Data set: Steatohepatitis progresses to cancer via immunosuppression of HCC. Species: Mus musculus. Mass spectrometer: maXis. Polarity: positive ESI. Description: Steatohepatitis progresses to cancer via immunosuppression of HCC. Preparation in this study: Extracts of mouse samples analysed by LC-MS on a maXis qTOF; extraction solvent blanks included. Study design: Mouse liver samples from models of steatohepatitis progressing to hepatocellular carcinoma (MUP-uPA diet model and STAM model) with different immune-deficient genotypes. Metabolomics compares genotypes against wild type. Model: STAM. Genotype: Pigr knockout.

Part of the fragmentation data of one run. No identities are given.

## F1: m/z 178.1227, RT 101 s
**major** 178.1202 / 86.0981 / 119.0475
**minor** 161.0657 / 161.0838 / 104.9879 / 131.0012 / 162.0559 / 158.0171 / 111.0808 / 160.0401 / 91.0466 / 104.0522 / 149.0075

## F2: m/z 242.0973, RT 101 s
**major** 127.0487 / 117.0553 / 242.0966 / 128.0492
**minor** 167.0875 / 111.0796 / 144.0812 / 207.0892 / 136.9298 / 136.9588 / 233.1333 / 129.1018 / 214.9192 / 195.9661 / 195.1063 / 200.9685 / 223.0950 / 225.1426

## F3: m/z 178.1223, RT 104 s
**major** 178.1208 / 119.0494 / 150.0581
**minor** 175.1167 / 175.0535 / 84.0820 / 150.9736 / 136.0703 / 141.0674 / 149.0114 / 139.9621 / 131.0025 / 134.0138 / 130.0864 / 84.9637 / 129.1051 / 174.9832 / 86.0990

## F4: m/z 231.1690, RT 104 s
**major** 231.1675 / 86.0988 / 213.1629
**minor** 197.0848 / 129.1025 / 229.1555 / 219.0435 / 98.9751 / 191.0603 / 219.0250 / 132.1003 / 216.1375 / 222.0894 / 195.0662 / 216.8209 / 170.0637 / 150.0558 / 187.1076

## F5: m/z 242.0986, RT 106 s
**major** 242.0979 / 127.0487 / 138.0710 / 86.0988
**minor** 87.0455 / 119.0890 / 90.0570 / 225.1256 / 187.0949 / 195.0202 / 199.0350 / 234.2287 / 75.0276 / 180.0595 / 195.0747 / 128.0525 / 132.0943 / 160.0588

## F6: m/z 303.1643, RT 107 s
**major** 215.1377 / 286.1320 / 133.0352 / 173.0584 / 132.1023 / 116.0695 / 155.0834 / 233.0990 / 240.1306 / 185.0918 / 117.0686 / 301.1237 / 233.1336 / 276.0752 / 187.1468 / 201.1059 / 269.1140 / 285.1597

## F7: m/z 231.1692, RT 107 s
**major** 231.1676 / 86.0980 / 185.1623 / 213.0936
**minor** 129.1011 / 147.1143 / 127.0685 / 223.1194 / 138.0611 / 110.0762 / 134.0160 / 202.0561 / 130.0847 / 84.0844 / 167.0435 / 182.8307 / 131.1168 / 215.0774

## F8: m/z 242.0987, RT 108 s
**major** 242.0977 / 84.0461
**minor** 86.1015 / 179.0671 / 87.1015 / 99.0488 / 197.1312 / 183.0955 / 120.0730 / 178.1399 / 211.1166 / 163.0721 / 213.1569 / 102.0915 / 132.1065 / 207.0245 / 212.1100 / 97.0667

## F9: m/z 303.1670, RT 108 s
**major** 86.0970 / 303.1674 / 127.0486 / 215.1369 / 185.1293 / 276.0733 / 157.1328 / 133.1099 / 203.1259 / 285.0943 / 132.1053 / 155.0769 / 284.8150 / 187.1130 / 84.0903 / 143.1141 / 213.1026 / 131.0023

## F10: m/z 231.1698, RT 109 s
**major** 231.1671 / 86.0977
**minor** 110.0726 / 87.1027 / 100.0794 / 213.0683 / 136.0873 / 129.1002 / 120.0858 / 102.9655 / 170.0830 / 124.0518 / 195.1467 / 185.0939 / 206.9697 / 185.1653 / 151.1485 / 179.0742

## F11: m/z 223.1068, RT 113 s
**major** 120.0800 / 223.1046 / 166.0847 / 177.1012 / 167.0889
**minor** 129.1016 / 205.0937 / 163.0408 / 213.1089 / 164.0490 / 205.2355 / 146.0502 / 147.9490 / 214.1270 / 149.1275 / 210.1406 / 85.1039 / 95.0877

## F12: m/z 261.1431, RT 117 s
**major** 261.1414 / 86.0983 / 132.1001 / 84.0471 / 198.1120 / 143.1183 / 170.1168
**minor** 129.0997 / 244.1122 / 132.1243 / 110.0705 / 234.0596 / 236.0565 / 225.1431 / 210.0999 / 223.1071 / 100.0755 / 84.0788

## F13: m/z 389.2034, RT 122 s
**major** 389.2042 / 258.1136 / 371.1912 / 195.0742 / 147.0757 / 155.0810 / 127.0900 / 201.0887 / 202.1234 / 116.0720 / 373.1952 / 171.1112 / 271.1394 / 215.1388 / 230.1378 / 102.0553 / 370.2094 / 372.1769

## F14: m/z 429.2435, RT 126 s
**major** 429.2450 / 427.2476 / 211.1450
**minor** 169.1072 / 86.1002 / 225.0827 / 316.1574 / 409.2147 / 356.1837 / 412.2252 / 183.1484 / 197.0892 / 216.0997 / 211.1045 / 224.0986 / 110.0640 / 253.1276 / 229.1533

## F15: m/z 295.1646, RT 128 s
**major** 136.0757 / 295.1623 / 86.0972 / 208.0635 / 277.1011 / 147.1105 / 150.0546 / 134.8314 / 156.0975 / 166.0877 / 167.0846 / 116.0729 / 102.0524 / 209.0676 / 272.0933
**minor** 140.1104 / 164.0350 / 252.1175

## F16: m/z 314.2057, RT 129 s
**major** 215.1379 / 314.2040 / 229.1560 / 216.1403 / 185.0940 / 169.1312
**minor** 197.1259 / 116.0725 / 136.0758 / 86.0980 / 132.1001 / 102.0554 / 104.0525 / 217.1524 / 269.1356 / 185.0705 / 130.1079 / 312.1519

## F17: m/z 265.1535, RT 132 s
**major** 120.0823 / 86.0989 / 166.0486 / 120.0460 / 139.0403 / 115.0957 / 248.1252 / 105.0687
**minor** 121.0820 / 257.1382 / 162.0566 / 124.0804 / 130.0775 / 205.0755 / 246.1283 / 256.1724 / 251.1559 / 249.1376

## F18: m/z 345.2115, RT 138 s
**major** 215.1405 / 86.0992 / 186.1223 / 214.1170 / 345.2101 / 200.1382 / 228.1352 / 229.1535 / 116.0713 / 326.1699 / 203.0780 / 141.0995 / 155.1203 / 226.1039 / 229.1049 / 209.0854 / 185.0934 / 213.0870

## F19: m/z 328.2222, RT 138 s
**major** 328.2198 / 116.0703 / 213.1592 / 211.1466 / 185.1638 / 229.1554 / 326.2090 / 183.1481 / 196.1299 / 86.0987 / 214.1580 / 186.1615
**minor** 326.1641 / 120.0831 / 110.0692 / 320.1327 / 141.0685 / 213.1187

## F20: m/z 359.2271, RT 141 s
**major** 117.0367 / 86.0989 / 132.1021 / 229.1191 / 215.1364 / 342.1940 / 197.1282 / 357.2220 / 118.0886 / 116.0723 / 227.1090 / 245.1326 / 344.2772 / 205.0767 / 224.1318 / 340.1190 / 353.6997 / 182.1218

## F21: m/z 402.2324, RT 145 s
**major** 402.2346 / 86.0973 / 116.0718 / 286.1555 / 400.1945 / 271.1394 / 189.1240 / 272.1204 / 129.0988 / 226.1566 / 228.1359 / 285.0878 / 351.1518 / 385.1269 / 213.1581 / 136.0828 / 159.0781 / 285.1523

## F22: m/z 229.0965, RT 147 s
**major** 229.0952 / 183.0906 / 184.0949
**minor** 146.0643 / 188.0783 / 189.1160 / 182.1089 / 168.0683 / 182.0875 / 141.0947 / 177.0334 / 216.0696 / 185.0035 / 115.0561 / 142.0665 / 167.0758 / 224.0635 / 144.0832

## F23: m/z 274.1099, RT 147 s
**major** 257.0800 / 120.0790 / 272.1818 / 160.1068 / 168.1397 / 214.1433 / 119.0423 / 137.0558 / 251.0742 / 170.0618 / 258.0880 / 265.1199 / 211.0740 / 151.0182 / 159.0791 / 223.1144 / 227.7996 / 109.0689

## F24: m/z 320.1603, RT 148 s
**major** 171.1118 / 86.0984 / 187.1096 / 201.1246 / 318.2036 / 263.1404 / 137.9437 / 232.1072 / 183.1029 / 129.1063 / 276.9559 / 318.1713 / 200.0672 / 162.0773 / 177.1003 / 134.0647 / 169.1001 / 270.0729

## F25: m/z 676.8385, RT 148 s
**major** 231.1323 / 299.1206 / 232.1326 / 673.3432 / 156.0652 / 180.0987 / 213.1232 / 509.2075 / 674.3546 / 676.8342 / 381.0538 / 667.2454 / 173.1298 / 181.0595 / 417.0409 / 618.3069 / 640.1029 / 197.1027

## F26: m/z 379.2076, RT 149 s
**major** 379.2100 / 120.0827 / 166.0850 / 263.1322 / 201.1241 / 301.1209 / 136.0771 / 259.1653 / 343.0950 / 377.2313 / 213.0854 / 377.2706 / 200.1310 / 218.1480 / 86.0976 / 143.1185 / 216.1253 / 130.0551

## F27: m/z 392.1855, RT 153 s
**major** 300.1081 / 216.0864 / 279.1388 / 86.0988 / 129.1044 / 166.0840 / 116.0731 / 375.1508 / 251.1497 / 390.2319 / 218.1088 / 130.1029 / 230.1070 / 136.0750 / 203.0760 / 217.0898 / 120.0818 / 246.1102

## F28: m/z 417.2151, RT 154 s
**major** 417.2113 / 120.0820 / 86.0963 / 270.1481 / 143.1164 / 173.0953 / 411.9336 / 415.2226 / 271.1472 / 245.1233 / 415.1247 / 198.0815 / 197.1232 / 415.2586 / 211.1102 / 334.1773 / 357.2016 / 173.1264

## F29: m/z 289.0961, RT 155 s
**major** 289.0981 / 116.0763 / 259.1583 / 149.0606
**minor** 137.0622 / 244.0799 / 86.0965 / 193.1164 / 287.1743 / 197.0694 / 135.0484 / 146.0304 / 141.1032 / 145.0778 / 281.1190 / 152.9565 / 256.8020 / 120.0459

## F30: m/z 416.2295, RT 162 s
**major** 416.2239 / 86.0987 / 216.1226 / 159.0642 / 202.1071 / 116.0727 / 215.1405 / 171.1105 / 173.1308 / 159.0894 / 203.1352 / 414.2706 / 129.0995 / 123.1160 / 136.0740 / 414.1903 / 256.1201 / 225.1206

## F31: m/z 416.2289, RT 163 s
**major** 416.2306 / 86.0987 / 215.1365 / 120.0821 / 285.0875 / 216.1188 / 247.1352 / 381.2022 / 128.1143 / 189.1257 / 130.0919 / 229.1199 / 414.1971 / 217.1398 / 123.1209 / 191.1221 / 159.0751 / 205.1028

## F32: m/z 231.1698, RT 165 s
**major** 231.1685 / 167.1053 / 132.1066 / 156.1153
**minor** 109.1073 / 86.0986 / 201.0641 / 203.0901 / 146.0765 / 117.0714 / 97.0999 / 81.0715 / 200.0820 / 101.0627 / 185.1170 / 197.1063 / 93.0637 / 196.9799

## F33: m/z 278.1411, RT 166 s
**major** 120.0797 / 86.0977 / 261.1243 / 183.0939 / 115.0913 / 140.1103 / 204.1454 / 187.0358 / 211.1530 / 217.1229 / 81.0713 / 189.1457 / 127.0987 / 252.1851
**minor** 123.0394 / 205.0825 / 222.9836 / 242.0684

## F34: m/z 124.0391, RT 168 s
**major** 124.0393
**minor** 100.5276

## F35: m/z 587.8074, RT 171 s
**major** 587.8074 / 178.0708 / 136.0753 / 143.1189 / 585.2368 / 578.8060 / 331.1922 / 129.0680 / 195.0775 / 257.0966 / 437.1978 / 346.1210 / 286.1026 / 226.1266 / 215.1385 / 419.7074 / 464.5659 / 579.3074

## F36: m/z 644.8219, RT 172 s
**major** 571.7931 / 126.0549 / 244.1614 / 572.2927 / 215.1411 / 644.8174 / 331.1757 / 641.8149 / 84.0465 / 279.1292 / 572.8129 / 642.3118 / 201.1241 / 383.1968 / 204.0845 / 465.1933 / 643.3014 / 173.0934

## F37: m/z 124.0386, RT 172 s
**major** 124.0411
**minor** 84.9623 / 107.0593 / 113.9636

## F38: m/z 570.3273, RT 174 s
**major** 570.3287 / 424.2680 / 86.0987 / 213.1236 / 215.1384 / 425.2738
**minor** 194.1541 / 201.1258 / 242.1308 / 426.2763 / 200.1444 / 413.2328 / 184.0698 / 314.1585 / 209.0867 / 196.1692 / 567.8301 / 272.1774

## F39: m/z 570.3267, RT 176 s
**major** 570.3286 / 230.1127 / 424.2678 / 229.1496 / 213.1210 / 215.1362 / 568.2734 / 286.1971 / 327.1629 / 167.0812 / 197.1358 / 489.2313 / 567.2729 / 553.0674 / 310.2064 / 495.7138 / 251.1456 / 327.1322

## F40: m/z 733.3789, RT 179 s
**major** 231.1327 / 197.1269 / 299.1201 / 156.0670 / 235.1106 / 733.3804 / 328.2104
**minor** 730.4102 / 162.0037 / 213.1198 / 477.2465 / 232.1329 / 392.1989 / 174.0754 / 730.3679 / 265.1836 / 614.2741 / 314.1668

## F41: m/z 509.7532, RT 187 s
**major** 509.7547 / 136.0748 / 293.1086 / 508.2437 / 213.1205 / 507.2698 / 120.0777 / 221.0510 / 166.0624 / 207.1213 / 507.3105
**minor** 86.0992 / 392.1800 / 486.7602 / 215.1346 / 227.1756 / 405.1580 / 265.1512

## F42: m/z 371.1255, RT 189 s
**major** 166.0871 / 291.1660 / 148.0755 / 215.1411 / 120.0788 / 369.1857 / 198.1087 / 292.1743 / 355.2241 / 117.0742 / 179.1031 / 333.1640 / 273.1576 / 183.0336 / 84.0493
**minor** 97.0345 / 168.0715 / 307.0910

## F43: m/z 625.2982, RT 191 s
**major** 625.2959 / 187.1081 / 120.0821 / 622.0284 / 439.1961 / 411.2060 / 213.1241 / 274.1149
**minor** 235.1082 / 622.2772 / 188.1100 / 292.1337 / 440.1990 / 623.2532 / 86.0982 / 136.0735 / 623.7650 / 622.2364

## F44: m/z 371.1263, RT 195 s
**major** 166.0848 / 293.1841 / 168.1034 / 148.0751 / 369.2043 / 136.0740 / 291.1685 / 150.0954 / 367.0861 / 151.0951 / 170.1329 / 116.0714 / 176.0390 / 369.1471 / 167.0906 / 169.0669 / 231.1647 / 233.1382

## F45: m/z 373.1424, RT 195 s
**major** 293.1847 / 168.1008 / 166.0825 / 294.1912 / 373.1449 / 86.0994 / 275.1747 / 229.1496 / 245.1263
**minor** 150.0910 / 120.0801 / 291.1631 / 148.0788 / 167.0865 / 335.1655 / 217.1306 / 263.1353 / 303.1146

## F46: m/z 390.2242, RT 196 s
**major** 390.2206 / 217.1340 / 104.0546 / 219.1068 / 245.1334 / 120.0801 / 388.2447 / 373.1416 / 293.1826 / 159.0750 / 361.2281 / 86.0938 / 175.1148 / 277.1348 / 374.2290 / 172.1187 / 168.1027 / 264.7113

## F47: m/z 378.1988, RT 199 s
**major** 378.1954 / 376.2232 / 120.0789 / 217.1334 / 263.1393 / 229.1521 / 281.1417 / 376.1708 / 361.2492 / 158.0757 / 363.2105 / 86.0968 / 116.9989 / 230.1154 / 193.1189 / 133.1044 / 84.0427 / 355.1939

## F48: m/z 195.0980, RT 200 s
**major** 195.0989 / 135.0460 / 130.9962 / 135.1191
**minor** 121.0960 / 153.0235 / 131.9468

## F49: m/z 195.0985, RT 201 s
**major** 195.0970
**minor** 135.0396 / 121.0807 / 142.0430 / 118.0896 / 167.1127 / 170.9756 / 177.1090 / 135.1023

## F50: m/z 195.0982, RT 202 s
**major** 195.0983 / 135.0444
**minor** 119.0662 / 165.0712 / 177.0886 / 159.0811 / 167.1095 / 144.0681 / 135.0947 / 170.9103 / 176.0212 / 183.0517

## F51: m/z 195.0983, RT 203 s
**major** 195.0996 / 135.0421 / 141.0578
**minor** 180.0285 / 89.0609 / 160.0844 / 167.1549 / 179.0576

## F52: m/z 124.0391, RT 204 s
**major** 124.0409
**minor** 113.9613

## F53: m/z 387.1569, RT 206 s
**major** 180.1017 / 303.1689 / 305.1871 / 181.1050
**minor** 116.0702 / 120.0799 / 306.1850 / 273.1205 / 126.0896 / 304.1743 / 385.2115 / 349.1960 / 385.1697 / 159.0937 / 182.1077 / 305.1469 / 245.1254 / 138.0926

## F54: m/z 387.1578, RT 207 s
**major** 180.1010 / 305.1841 / 306.1877
**minor** 303.1721 / 181.1053 / 120.0819 / 138.0923 / 126.0897 / 304.1689 / 121.0867

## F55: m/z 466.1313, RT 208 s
**major** 464.2340 / 443.1096 / 254.0696 / 379.1520 / 361.1410 / 236.0557 / 218.0497 / 272.0753 / 359.1205 / 343.1312 / 377.1401 / 380.1561 / 350.2052 / 341.1169
**minor** 463.2623 / 378.1526 / 401.2331 / 116.0681

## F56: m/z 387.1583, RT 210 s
**major** 180.1020 / 305.1847 / 181.1038
**minor** 306.1888 / 120.0808 / 303.1684 / 116.0662 / 124.0759 / 126.0908 / 385.2083 / 273.1252 / 138.0948 / 245.1310 / 370.2307 / 195.1085

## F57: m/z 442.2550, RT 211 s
**major** 327.1911 / 215.1389 / 211.1444 / 228.1208 / 86.0974 / 200.1261 / 439.2937 / 440.2931 / 328.1912 / 439.7370 / 183.1452 / 116.0728 / 136.0760 / 387.2470 / 440.1905 / 299.1916 / 363.1613
**minor** 314.1259

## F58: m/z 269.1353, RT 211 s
**major** 269.1338 / 133.0997 / 164.0530 / 224.1141 / 242.2150 / 241.1155 / 146.0995 / 233.0531 / 178.0051 / 248.1178 / 239.1609 / 264.9163 / 168.0626 / 191.0601 / 198.1467 / 132.9587 / 149.0136 / 166.0861

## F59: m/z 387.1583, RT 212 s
**major** 180.1010 / 305.1893 / 181.1025 / 385.1614
**minor** 306.1836 / 120.0790 / 175.1188 / 98.0618 / 213.1275 / 385.2083 / 149.1002 / 86.0977 / 126.0914 / 367.1875 / 191.1095 / 214.7655 / 265.1310 / 274.1464

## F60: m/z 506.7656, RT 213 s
**major** 506.7637 / 120.0808 / 159.1113 / 505.2272 / 504.1932 / 146.0606 / 159.0905 / 84.0807 / 336.1723 / 503.7609
**minor** 187.1076 / 503.9037 / 420.2210 / 183.1463 / 500.9515 / 505.1259 / 166.0577 / 180.0409

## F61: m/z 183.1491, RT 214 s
**major** 183.1462 / 156.1372 / 141.9586 / 159.9660 / 131.9764 / 161.0772 / 157.1382
**minor** 119.0877 / 123.0727 / 123.1175 / 150.0912 / 164.0749 / 176.9765 / 144.0290 / 155.0804

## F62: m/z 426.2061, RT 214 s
**major** 180.1012 / 305.1851 / 371.2593 / 389.2707 / 424.1808
**minor** 289.2148 / 353.2428 / 372.2551 / 135.1208 / 335.2325 / 327.1308 / 313.1270 / 116.0699 / 181.1038 / 253.1911 / 270.1975 / 233.1466 / 424.2325

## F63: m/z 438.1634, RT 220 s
**major** 438.1628 / 269.1907 / 436.2560 / 251.1779 / 287.1982 / 116.0730 / 387.2555 / 131.0882 / 405.2554 / 369.2319 / 120.0811 / 421.1664 / 169.1009 / 191.1463 / 351.2175 / 403.2563 / 356.1570 / 311.1421

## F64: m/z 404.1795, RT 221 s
**major** 187.1438 / 404.1811 / 229.1527 / 141.1015 / 110.0683 / 251.1526 / 386.1658 / 366.2345 / 223.1632 / 266.1494 / 359.0828 / 277.1768 / 215.1426 / 183.1458 / 142.1196 / 217.0863 / 337.2046 / 206.1282

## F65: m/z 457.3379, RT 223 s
**major** 245.1847 / 86.0949 / 213.1572 / 457.3439 / 116.0706 / 326.2523 / 215.1369 / 185.1677 / 231.1699 / 180.1019 / 385.2370 / 199.1759 / 305.1930 / 132.1076 / 181.0932 / 269.1902 / 285.1791 / 455.2692

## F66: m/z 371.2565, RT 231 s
**major** 371.2535 / 353.2510 / 161.1040 / 270.1930 / 173.0901 / 369.2096 / 195.1168 / 354.2510 / 179.1083 / 213.1680 / 369.1582 / 123.1158 / 144.0788 / 237.1623 / 252.1763 / 133.0965 / 183.1156 / 253.1948

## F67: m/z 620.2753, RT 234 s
**major** 620.2729 / 217.1357 / 245.1261 / 360.1826 / 505.2045 / 120.0797 / 617.3506 / 185.0885 / 263.1394 / 167.0830 / 229.1590 / 618.2885 / 187.1071 / 602.2736 / 246.1349
**minor** 233.0972 / 237.1613 / 317.1819

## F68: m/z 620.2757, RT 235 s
**major** 620.2728 / 217.1340 / 261.0878 / 86.0973 / 233.1342 / 229.1580 / 245.1273 / 180.0990 / 187.1081 / 363.1336 / 577.4525 / 618.5211 / 305.1447 / 505.2074 / 360.1529 / 374.1723 / 618.3724 / 163.0782

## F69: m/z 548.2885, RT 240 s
**major** 548.2967 / 104.0534 / 546.3517 / 110.0727 / 169.0992 / 86.0947 / 476.9175 / 124.0709 / 499.2590 / 269.1592 / 545.2658 / 546.2653 / 352.1826 / 518.7386 / 497.2679 / 546.0305 / 189.1275 / 316.1892

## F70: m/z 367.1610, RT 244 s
**major** 367.1596 / 365.1939 / 175.1083 / 283.1720 / 347.1914 / 293.2254 / 285.1861 / 321.2061 / 209.1688 / 218.9341 / 251.1677 / 270.0921 / 348.1472 / 267.1690 / 303.1932 / 331.1889 / 358.2214 / 258.1866

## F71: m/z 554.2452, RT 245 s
**major** 554.2462 / 536.2351 / 518.2207 / 552.3346 / 265.1199 / 552.2946 / 516.2242 / 311.0927 / 537.3535 / 215.1391 / 446.2581 / 551.3909 / 500.1987 / 538.2295 / 498.2899
**minor** 470.2643 / 382.1729 / 476.2591

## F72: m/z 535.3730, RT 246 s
**major** 535.3740 / 517.3600 / 518.3685 / 480.2820
**minor** 533.3004 / 462.2700 / 126.0201 / 84.0799 / 129.1060 / 350.1315 / 520.2725 / 235.1421 / 353.2523 / 148.0025 / 463.2660 / 147.1147 / 481.4618 / 483.3437

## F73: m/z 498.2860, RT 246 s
**major** 462.2614 / 480.2766 / 498.2928 / 126.0204 / 184.0741 / 211.1391 / 213.1199 / 496.2559 / 434.2404 / 130.0417 / 355.2559 / 415.2015 / 227.1423 / 463.2673 / 478.1730 / 147.1142 / 317.1389 / 173.1297

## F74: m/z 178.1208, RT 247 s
**major** 178.1231 / 161.0666 / 151.0741 / 150.0063 / 155.9283 / 119.0479
**minor** 117.0028 / 167.0493
